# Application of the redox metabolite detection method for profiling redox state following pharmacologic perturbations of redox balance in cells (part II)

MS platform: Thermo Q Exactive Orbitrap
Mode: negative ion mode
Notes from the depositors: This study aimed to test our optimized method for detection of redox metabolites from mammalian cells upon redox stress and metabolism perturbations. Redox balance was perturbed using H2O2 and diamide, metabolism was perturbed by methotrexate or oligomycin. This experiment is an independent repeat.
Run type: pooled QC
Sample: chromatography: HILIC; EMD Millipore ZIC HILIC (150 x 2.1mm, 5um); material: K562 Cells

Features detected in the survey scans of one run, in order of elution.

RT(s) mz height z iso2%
337 184.968 3.8e4 - -
337 166.016 3.4e4 - -
337 224.931 3.0e4 - -
339 290.030 4.8e4 - -
339 88.988 4.3e4 - -
339 113.036 3.3e4 - -
339 400.869 3.1e4 - -
339 350.871 3.0e4 - -
339 288.918 2.9e4 - -
342 206.950 8.0e4 - -
342 179.989 6.8e4 - -
342 224.083 4.5e4 - -
342 91.030 3.7e4 - -
342 233.030 3.5e4 - -
342 126.020 3.4e4 - -
342 116.080 3.0e4 - -
342 198.955 2.9e4 - -
343 283.164 5.4e4 - -
344 140.978 8.2e4 - -
344 342.097 7.3e4 - -
344 168.030 3.6e4 - -
344 187.062 3.4e4 - -
344 107.025 3.3e4 - -
344 190.036 3.1e4 - -
344 137.025 2.9e4 - -
344 244.986 2.9e4 - -
346 137.105 1.0e5 - -
346 215.065 9.9e4 - -
346 130.082 4.7e4 - -
346 125.900 4.3e4 - -
346 685.206 4.2e4 1 -
347 333.092 9.0e4 1 -
347 355.188 5.4e4 - -
348 492.938 5.2e4 - -
348 352.214 4.4e4 - -
348 101.981 3.4e4 - -
348 251.032 3.3e4 - -
348 342.599 2.8e4 - -
349 426.968 6.8e4 - -
349 408.956 6.7e4 - -
350 165.997 1.7e5 - -
350 270.102 5.8e4 - -
350 112.052 4.5e4 - -
350 148.052 4.4e4 - -
350 274.988 4.3e4 - -
350 130.051 3.9e4 - -
350 249.965 2.8e4 - -
352 221.105 4.1e4 - -
352 402.947 2.8e4 - -
353 101.061 2.1e5 - -
353 234.995 2.0e5 - -
353 150.002 1.8e5 - -
353 197.031 1.6e5 - -
353 471.951 1.2e5 - -
353 449.969 7.4e4 - -
353 342.983 7.4e4 - -
353 116.072 5.7e4 - -
353 386.020 5.3e4 - -
353 96.009 4.5e4 - -
353 173.119 3.6e4 - -
353 598.062 3.1e4 - -
353 223.077 3.0e4 - -
353 501.925 2.9e4 - -
354 241.021 2.0e5 1 -
354 622.978 3.6e4 - -
355 183.993 1.3e5 - -
355 167.005 1.2e5 - -
355 120.999 8.1e4 - -
355 365.015 7.7e4 - -
355 82.030 6.7e4 - -
355 145.052 5.8e4 - -
355 181.992 5.6e4 - -
355 151.051 5.1e4 - -
355 273.076 5.0e4 - -
355 365.011 4.8e4 - -
355 297.991 4.6e4 - -
355 108.020 4.4e4 - -
355 575.127 4.2e4 - -
355 449.015 4.2e4 - -
355 464.992 3.9e4 - -
355 228.961 3.8e4 - -
355 378.989 3.7e4 - -
355 86.025 3.4e4 - -
355 576.080 3.2e4 - -
355 537.044 2.9e4 - -
355 127.040 2.9e4 - -
355 251.165 2.8e4 - -
355 453.070 2.8e4 - -
355 283.256 2.7e4 - -
355 424.102 2.6e4 - -
356 666.089 3.9e4 - -
357 581.111 1.8e5 1 -
357 537.998 1.5e5 1 -
357 295.034 1.4e5 1 -
357 114.936 1.1e5 - -
357 295.025 9.8e4 - -
357 165.991 9.4e4 - -
357 515.063 9.0e4 - -
357 212.018 9.0e4 - -
357 424.068 7.5e4 - -
